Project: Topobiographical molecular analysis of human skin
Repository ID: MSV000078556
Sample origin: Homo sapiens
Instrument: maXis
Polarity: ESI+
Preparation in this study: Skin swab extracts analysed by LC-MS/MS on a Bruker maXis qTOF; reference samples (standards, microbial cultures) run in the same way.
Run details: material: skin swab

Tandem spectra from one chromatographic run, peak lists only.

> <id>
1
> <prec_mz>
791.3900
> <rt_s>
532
M/Z | rel. int.
337.105 | 100
338.106 | 45
365.129 | 28
323.291 | 17
310.292 | 16
309.277 | 13
325.217 | 11
309.696 | 11
117.092 | 10
275.201 | 10
105.073 | 10
145.123 | 10
201.167 | 10
97.099 | 9

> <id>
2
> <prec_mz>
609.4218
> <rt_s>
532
M/Z | rel. int.
423.358 | 100
606.968 | 75
606.465 | 59
607.475 | 51
597.953 | 37
424.364 | 34
598.455 | 25
598.955 | 21
267.151 | 20
600.427 | 19
173.147 | 16
231.194 | 12
277.217 | 11
243.211 | 10

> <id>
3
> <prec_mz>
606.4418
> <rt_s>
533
M/Z | rel. int.
597.954 | 100
598.453 | 97
598.960 | 65
173.152 | 61
365.133 | 54
366.139 | 33
117.090 | 32
289.236 | 29
600.430 | 28
261.109 | 28
231.194 | 25
599.452 | 21
327.758 | 21
299.743 | 20

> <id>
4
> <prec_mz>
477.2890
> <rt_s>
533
M/Z | rel. int.
125.095 | 100
337.155 | 82
177.017 | 76
143.104 | 67
163.131 | 53
175.028 | 53
171.136 | 49
459.307 | 49
365.280 | 47
106.074 | 45
95.083 | 44
362.707 | 44
108.090 | 42
190.090 | 40

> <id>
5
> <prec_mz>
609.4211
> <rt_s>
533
M/Z | rel. int.
606.969 | 100
606.466 | 98
607.473 | 63
598.455 | 41
423.359 | 40
597.953 | 34
607.412 | 29
600.936 | 22
600.431 | 22
424.362 | 20
173.151 | 19
598.959 | 16
174.153 | 14
327.761 | 13

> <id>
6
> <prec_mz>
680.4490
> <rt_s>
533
M/Z | rel. int.
365.135 | 100
663.451 | 65
337.103 | 50
439.203 | 41
664.454 | 34
383.142 | 33
366.140 | 21
327.075 | 18
440.206 | 13
261.106 | 13
495.264 | 12
665.456 | 12
338.107 | 11
384.146 | 10

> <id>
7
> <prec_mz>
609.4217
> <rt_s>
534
M/Z | rel. int.
606.467 | 100
606.969 | 86
607.471 | 52
598.459 | 34
597.955 | 18
607.424 | 18
173.151 | 18
598.956 | 15
365.136 | 10
231.192 | 9
117.089 | 8
423.362 | 8
298.736 | 8
175.134 | 8

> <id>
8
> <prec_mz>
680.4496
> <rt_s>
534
M/Z | rel. int.
365.135 | 100
663.455 | 90
337.104 | 59
383.140 | 46
664.458 | 42
366.136 | 40
439.203 | 29
327.077 | 28
261.108 | 16
665.465 | 15
338.106 | 13
495.268 | 13
440.206 | 12
251.043 | 10

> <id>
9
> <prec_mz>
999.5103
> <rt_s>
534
M/Z | rel. int.
337.103 | 100
338.108 | 38
685.437 | 23
339.108 | 13
686.436 | 8
664.469 | 5
549.486 | 4
687.430 | 4
133.101 | 4
135.001 | 4
336.183 | 4
423.373 | 4
663.429 | 4
997.788 | 4

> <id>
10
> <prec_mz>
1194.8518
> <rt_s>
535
M/Z | rel. int.
365.136 | 100
117.087 | 77
1177.866 | 75
531.400 | 65
685.418 | 60
686.441 | 60
132.988 | 58
217.110 | 58
542.306 | 58
249.150 | 56
426.869 | 52
938.404 | 52
553.465 | 50
425.211 | 48

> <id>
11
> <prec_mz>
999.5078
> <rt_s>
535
M/Z | rel. int.
337.104 | 100
338.106 | 18
685.432 | 17
686.440 | 8
495.264 | 6
439.203 | 3
339.105 | 3
663.452 | 2
433.409 | 2
664.462 | 2
687.442 | 2

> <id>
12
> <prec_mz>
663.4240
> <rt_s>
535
M/Z | rel. int.
383.139 | 100
327.076 | 82
607.385 | 61
439.203 | 53
365.138 | 30
328.077 | 27
251.045 | 24
440.208 | 23
608.394 | 20
307.102 | 18
269.243 | 18
173.145 | 14
337.104 | 14
163.071 | 14

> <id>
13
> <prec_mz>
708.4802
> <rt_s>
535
M/Z | rel. int.
365.134 | 100
366.138 | 29
663.454 | 13
383.137 | 8
664.455 | 7
439.199 | 7
327.072 | 7
367.140 | 6
495.271 | 4
384.142 | 4
251.043 | 3
328.083 | 3
706.630 | 3
337.093 | 3

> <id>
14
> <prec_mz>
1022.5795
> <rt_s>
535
M/Z | rel. int.
365.135 | 100
495.266 | 33
663.456 | 30
439.204 | 15
685.436 | 14
551.324 | 11
664.458 | 10
366.135 | 9
496.269 | 8
441.196 | 6
327.074 | 5
440.207 | 4
163.076 | 4
686.434 | 4

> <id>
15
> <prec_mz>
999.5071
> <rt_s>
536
M/Z | rel. int.
337.103 | 100
338.104 | 19
685.432 | 13
686.437 | 8
496.260 | 4
339.105 | 3
664.449 | 3
687.434 | 2
663.462 | 2
495.263 | 2

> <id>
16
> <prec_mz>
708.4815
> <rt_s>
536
M/Z | rel. int.
365.135 | 100
663.452 | 35
383.138 | 24
439.199 | 24
366.136 | 23
327.075 | 12
384.136 | 10
664.450 | 9
440.200 | 8
665.467 | 8
495.265 | 6
269.251 | 6
307.108 | 5
607.382 | 4

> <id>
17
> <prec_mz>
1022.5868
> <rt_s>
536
M/Z | rel. int.
365.134 | 100
495.262 | 40
663.452 | 40
664.457 | 29
685.435 | 17
496.266 | 17
366.137 | 16
439.199 | 14
551.322 | 11
440.212 | 6
665.459 | 6
686.429 | 5
553.323 | 5
497.271 | 5

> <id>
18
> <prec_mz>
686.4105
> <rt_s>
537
M/Z | rel. int.
665.463 | 100
337.100 | 40
204.153 | 30
667.455 | 30
111.045 | 29
227.193 | 29
251.089 | 27
264.182 | 27
609.398 | 27
666.458 | 27
676.996 | 27
684.851 | 27
265.146 | 26
457.323 | 26

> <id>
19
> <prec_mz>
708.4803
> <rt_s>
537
M/Z | rel. int.
365.134 | 100
663.450 | 25
439.199 | 23
383.134 | 22
366.137 | 19
664.453 | 19
327.074 | 14
495.265 | 13
367.138 | 11
440.203 | 6
664.509 | 6
384.139 | 5
665.457 | 5
607.400 | 5

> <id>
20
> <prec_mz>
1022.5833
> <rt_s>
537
M/Z | rel. int.
365.134 | 100
663.452 | 58
495.264 | 37
439.201 | 21
496.269 | 18
664.453 | 18
366.138 | 17
685.433 | 12
551.325 | 12
163.075 | 9
665.457 | 8
383.143 | 8
552.331 | 7
608.401 | 7

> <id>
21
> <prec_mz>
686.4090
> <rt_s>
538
M/Z | rel. int.
665.453 | 100
215.162 | 81
267.239 | 64
373.201 | 60
380.841 | 57
666.461 | 55
402.842 | 53
135.111 | 49
219.133 | 49
295.261 | 49
356.328 | 49
385.804 | 49
349.263 | 47
380.158 | 47

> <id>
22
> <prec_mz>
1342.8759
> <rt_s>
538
M/Z | rel. int.
663.454 | 100
551.328 | 73
607.392 | 69
685.434 | 60
495.263 | 39
664.449 | 36
680.477 | 31
552.339 | 25
681.492 | 18
608.396 | 17
686.435 | 16
665.465 | 15
553.329 | 14
1326.905 | 14

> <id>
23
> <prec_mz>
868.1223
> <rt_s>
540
M/Z | rel. int.
337.099 | 100
173.151 | 72
117.087 | 54
365.136 | 44
175.135 | 42
865.552 | 42
865.724 | 42
338.106 | 40
115.109 | 37
231.194 | 37
429.296 | 36
860.984 | 35
109.099 | 34
864.719 | 32

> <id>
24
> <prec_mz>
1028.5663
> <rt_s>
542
M/Z | rel. int.
365.134 | 100
366.139 | 15
685.431 | 11
367.138 | 5
686.439 | 5
497.268 | 3
365.190 | 2
1025.805 | 2
664.448 | 2
1028.572 | 2
337.100 | 2
687.440 | 2

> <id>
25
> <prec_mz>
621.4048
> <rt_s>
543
M/Z | rel. int.
619.495 | 100
365.135 | 89
307.154 | 67
411.297 | 62
618.487 | 58
99.972 | 56
107.968 | 56
303.115 | 56
281.270 | 53
316.124 | 53
330.238 | 53
299.296 | 51
347.266 | 51
366.141 | 51

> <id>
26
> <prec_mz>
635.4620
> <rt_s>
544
M/Z | rel. int.
633.545 | 100
626.975 | 73
231.193 | 53
627.476 | 44
632.578 | 37
627.968 | 36
115.111 | 33
337.099 | 32
234.172 | 30
365.133 | 27
173.151 | 27
491.362 | 27
410.379 | 26
633.463 | 25

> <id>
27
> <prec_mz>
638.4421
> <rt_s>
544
M/Z | rel. int.
635.487 | 100
635.993 | 71
636.491 | 28
337.100 | 24
629.447 | 20
173.153 | 18
627.481 | 14
626.977 | 13
233.173 | 13
325.200 | 13
117.089 | 10
338.106 | 9
627.969 | 8
629.952 | 8

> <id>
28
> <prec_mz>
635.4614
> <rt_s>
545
M/Z | rel. int.
626.971 | 100
627.473 | 70
173.153 | 57
633.538 | 39
117.089 | 31
269.713 | 25
231.194 | 24
629.450 | 24
115.110 | 20
356.772 | 20
365.135 | 18
627.977 | 18
118.094 | 16
337.102 | 15

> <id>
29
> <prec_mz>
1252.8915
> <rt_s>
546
M/Z | rel. int.
115.111 | 100
173.156 | 70
231.193 | 68
141.016 | 62
203.069 | 62
289.228 | 62
647.396 | 62
699.434 | 60
875.508 | 60
1002.792 | 60
591.457 | 58
233.171 | 55
309.262 | 55
362.979 | 55

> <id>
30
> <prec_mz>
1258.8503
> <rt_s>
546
M/Z | rel. int.
1253.939 | 100
1254.941 | 68
749.580 | 53
1255.954 | 41
367.207 | 38
233.068 | 35
721.462 | 35
115.112 | 33
328.920 | 33
373.235 | 33
105.064 | 32
141.115 | 32
820.371 | 32
942.372 | 32

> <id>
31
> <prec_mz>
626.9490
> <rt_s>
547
M/Z | rel. int.
231.191 | 100
624.547 | 81
173.152 | 76
365.138 | 70
298.736 | 61
115.112 | 60
327.756 | 59
411.360 | 52
299.239 | 51
233.167 | 43
309.276 | 43
233.077 | 42
283.261 | 42
385.793 | 40

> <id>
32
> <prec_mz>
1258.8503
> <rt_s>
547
M/Z | rel. int.
1254.958 | 100
1255.941 | 53
1256.905 | 52
600.415 | 34
1253.916 | 31
117.094 | 30
335.890 | 30
537.251 | 30
742.579 | 30
195.097 | 29
201.113 | 29
553.201 | 29
1226.518 | 29
1256.996 | 29

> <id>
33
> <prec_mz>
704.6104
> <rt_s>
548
M/Z | rel. int.
365.133 | 100
269.246 | 32
366.138 | 24
163.072 | 16
270.251 | 10
283.264 | 8
702.618 | 8
309.277 | 7
261.106 | 6
311.285 | 5
310.287 | 5
343.142 | 4
698.508 | 4
301.711 | 4

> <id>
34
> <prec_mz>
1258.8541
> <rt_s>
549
M/Z | rel. int.
1255.973 | 100
1254.948 | 78
299.058 | 61
107.964 | 56
429.807 | 56
1253.969 | 56
408.247 | 54
414.096 | 54
219.059 | 51
621.240 | 51
719.615 | 51
365.142 | 49
485.988 | 49
641.436 | 49

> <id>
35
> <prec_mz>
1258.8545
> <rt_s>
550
M/Z | rel. int.
1254.942 | 100
549.486 | 90
1253.952 | 90
468.167 | 87
599.476 | 80
1255.887 | 80
98.915 | 77
320.330 | 77
589.500 | 77
331.196 | 73
446.301 | 73
345.239 | 70
717.760 | 70
756.552 | 70

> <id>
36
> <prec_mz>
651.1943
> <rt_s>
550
M/Z | rel. int.
337.103 | 100
338.105 | 25
365.135 | 8
649.572 | 6
649.514 | 6
339.103 | 5
307.268 | 4
648.916 | 4
649.475 | 4
648.426 | 3
227.271 | 3
647.588 | 3
648.571 | 3
293.207 | 3

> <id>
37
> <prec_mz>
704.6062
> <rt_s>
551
M/Z | rel. int.
365.133 | 100
269.247 | 14
283.264 | 14
366.135 | 12
163.073 | 8
309.277 | 7
270.251 | 6
702.623 | 5
701.497 | 4
311.282 | 4
411.362 | 4
563.467 | 4
465.384 | 3
347.275 | 3

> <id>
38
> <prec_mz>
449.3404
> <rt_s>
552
M/Z | rel. int.
365.136 | 100
366.142 | 69
188.154 | 62
116.059 | 57
132.988 | 55
311.275 | 52
150.027 | 50
192.940 | 50
210.078 | 50
141.162 | 48
149.027 | 48
227.874 | 48
234.911 | 48
266.884 | 48

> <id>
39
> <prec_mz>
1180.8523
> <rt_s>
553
M/Z | rel. int.
309.276 | 100
310.278 | 28
365.132 | 17
1178.905 | 12
338.098 | 12
209.194 | 10
405.255 | 10
556.415 | 10
109.103 | 10
247.239 | 9
292.217 | 9
311.286 | 9
134.997 | 9
341.228 | 9

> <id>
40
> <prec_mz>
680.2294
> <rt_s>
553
M/Z | rel. int.
365.133 | 100
337.102 | 64
366.137 | 24
338.105 | 10
367.140 | 7
283.258 | 4
677.623 | 3
368.145 | 2
552.333 | 2
678.522 | 2
551.336 | 2

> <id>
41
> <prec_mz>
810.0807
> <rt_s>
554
M/Z | rel. int.
365.135 | 100
283.261 | 52
366.139 | 26
337.100 | 18
360.172 | 9
808.043 | 9
243.094 | 8
284.270 | 8
807.530 | 8
163.076 | 7
310.273 | 7
807.601 | 7
467.386 | 7
113.133 | 6

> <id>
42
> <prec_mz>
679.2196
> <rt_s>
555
M/Z | rel. int.
365.135 | 100
337.102 | 45
366.136 | 24
367.139 | 11
338.104 | 10
283.260 | 8
676.516 | 4
233.075 | 4
663.448 | 4
339.108 | 3
173.154 | 3
676.612 | 3
677.611 | 3
242.139 | 3

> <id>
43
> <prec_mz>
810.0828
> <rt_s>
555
M/Z | rel. int.
365.134 | 100
283.260 | 38
366.136 | 27
173.152 | 13
808.545 | 10
115.109 | 8
807.568 | 7
284.262 | 7
337.101 | 7
174.159 | 7
806.728 | 6
233.173 | 6
118.092 | 6
107.968 | 5

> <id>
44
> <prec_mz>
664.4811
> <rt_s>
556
M/Z | rel. int.
365.131 | 100
173.152 | 80
231.192 | 68
656.494 | 62
661.622 | 61
655.998 | 56
115.110 | 49
117.090 | 48
366.141 | 41
269.245 | 35
495.259 | 32
312.290 | 27
657.001 | 27
118.090 | 27

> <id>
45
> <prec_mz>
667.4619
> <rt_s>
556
M/Z | rel. int.
664.510 | 100
665.008 | 79
665.511 | 32
665.568 | 20
365.133 | 18
366.135 | 15
656.001 | 14
658.471 | 13
173.154 | 10
656.505 | 9
657.005 | 8
665.462 | 8
337.103 | 7
115.110 | 7

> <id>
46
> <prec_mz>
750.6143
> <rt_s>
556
M/Z | rel. int.
283.261 | 100
748.667 | 36
255.228 | 21
284.267 | 18
309.277 | 18
365.137 | 12
748.560 | 11
269.247 | 11
337.105 | 11
293.905 | 10
608.986 | 10
125.131 | 9
746.670 | 9
456.999 | 9

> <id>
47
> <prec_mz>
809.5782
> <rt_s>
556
M/Z | rel. int.
365.134 | 100
283.260 | 28
366.137 | 24
309.279 | 14
806.690 | 11
115.111 | 9
231.192 | 8
117.089 | 7
806.674 | 7
589.472 | 7
344.159 | 6
465.367 | 6
515.730 | 6
807.585 | 6

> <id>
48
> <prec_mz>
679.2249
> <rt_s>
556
M/Z | rel. int.
365.133 | 100
337.103 | 62
366.137 | 29
338.105 | 14
283.259 | 9
367.140 | 7
677.459 | 5
233.074 | 5
284.270 | 4
383.140 | 3
676.600 | 3
677.497 | 3
291.219 | 3
437.827 | 3

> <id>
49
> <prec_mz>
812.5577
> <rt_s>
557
M/Z | rel. int.
365.134 | 100
810.113 | 25
366.135 | 23
809.623 | 19
283.259 | 15
337.101 | 13
810.620 | 11
175.129 | 10
284.264 | 10
233.175 | 8
115.111 | 8
281.246 | 6
261.103 | 6
808.689 | 5

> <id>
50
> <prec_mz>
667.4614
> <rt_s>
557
M/Z | rel. int.
665.009 | 100
664.508 | 81
665.510 | 50
655.995 | 18
665.566 | 16
173.150 | 14
115.110 | 10
117.089 | 10
656.499 | 9
658.474 | 8
365.132 | 7
174.155 | 5
241.199 | 5
231.193 | 5

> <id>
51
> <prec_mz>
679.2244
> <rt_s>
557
M/Z | rel. int.
365.133 | 100
337.102 | 57
366.138 | 22
338.105 | 9
283.259 | 5
676.609 | 5
241.211 | 4
367.142 | 4
677.437 | 4
183.212 | 3
677.510 | 3
284.259 | 3
439.204 | 3
590.486 | 3

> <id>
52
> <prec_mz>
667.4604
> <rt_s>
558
M/Z | rel. int.
664.509 | 100
665.010 | 77
665.512 | 41
173.151 | 13
655.996 | 12
656.497 | 10
365.132 | 7
115.109 | 6
117.089 | 5
175.130 | 5
656.996 | 5
233.172 | 4
298.737 | 4
659.462 | 3

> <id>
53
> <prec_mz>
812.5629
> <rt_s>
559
M/Z | rel. int.
365.134 | 100
810.116 | 46
366.135 | 44
809.611 | 29
499.337 | 25
810.618 | 18
337.104 | 15
173.149 | 11
500.344 | 10
808.695 | 10
175.132 | 10
367.139 | 9
284.265 | 8
283.260 | 7

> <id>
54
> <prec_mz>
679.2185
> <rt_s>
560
M/Z | rel. int.
365.134 | 100
337.102 | 54
366.135 | 38
338.105 | 12
677.445 | 6
283.263 | 5
233.176 | 5
255.226 | 4
676.605 | 4
663.446 | 3
383.135 | 3
256.232 | 3
269.247 | 3
676.501 | 3

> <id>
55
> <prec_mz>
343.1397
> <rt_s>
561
M/Z | rel. int.
163.073 | 100
105.032 | 36
341.264 | 12
164.080 | 11
107.968 | 8
267.235 | 7
293.208 | 7
322.716 | 7
135.004 | 6
135.115 | 6
181.947 | 6
275.198 | 6
319.723 | 6
341.192 | 6

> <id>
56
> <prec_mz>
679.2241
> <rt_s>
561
M/Z | rel. int.
365.134 | 100
337.103 | 43
366.139 | 20
338.103 | 14
283.260 | 6
255.229 | 6
227.201 | 4
676.603 | 4
675.644 | 3
445.256 | 3
643.442 | 3
663.454 | 3
367.136 | 3
383.144 | 3

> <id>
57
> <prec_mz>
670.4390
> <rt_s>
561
M/Z | rel. int.
667.489 | 100
666.989 | 78
667.990 | 41
668.491 | 18
173.153 | 10
243.175 | 6
272.194 | 5
115.111 | 5
365.133 | 5
666.448 | 4
658.483 | 4
666.512 | 4
486.350 | 4
233.174 | 3

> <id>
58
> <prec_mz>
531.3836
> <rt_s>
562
M/Z | rel. int.
345.206 | 100
346.211 | 79
291.192 | 77
105.000 | 63
273.185 | 62
281.244 | 57
123.013 | 46
262.250 | 41
167.175 | 37
111.116 | 30
274.189 | 24
529.446 | 21
97.101 | 19
169.194 | 19

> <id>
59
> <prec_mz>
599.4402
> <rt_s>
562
M/Z | rel. int.
411.360 | 100
412.363 | 33
365.132 | 20
277.184 | 13
267.231 | 10
413.363 | 9
283.150 | 7
295.187 | 7
309.281 | 7
163.113 | 7
243.182 | 6
157.110 | 5
396.364 | 5
546.480 | 5

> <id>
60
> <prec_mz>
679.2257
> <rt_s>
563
M/Z | rel. int.
365.133 | 100
337.102 | 51
366.137 | 32
338.108 | 11
283.262 | 9
367.137 | 6
383.136 | 4
301.213 | 4
677.448 | 4
677.556 | 4
676.621 | 4
677.518 | 4
675.543 | 3
327.078 | 3
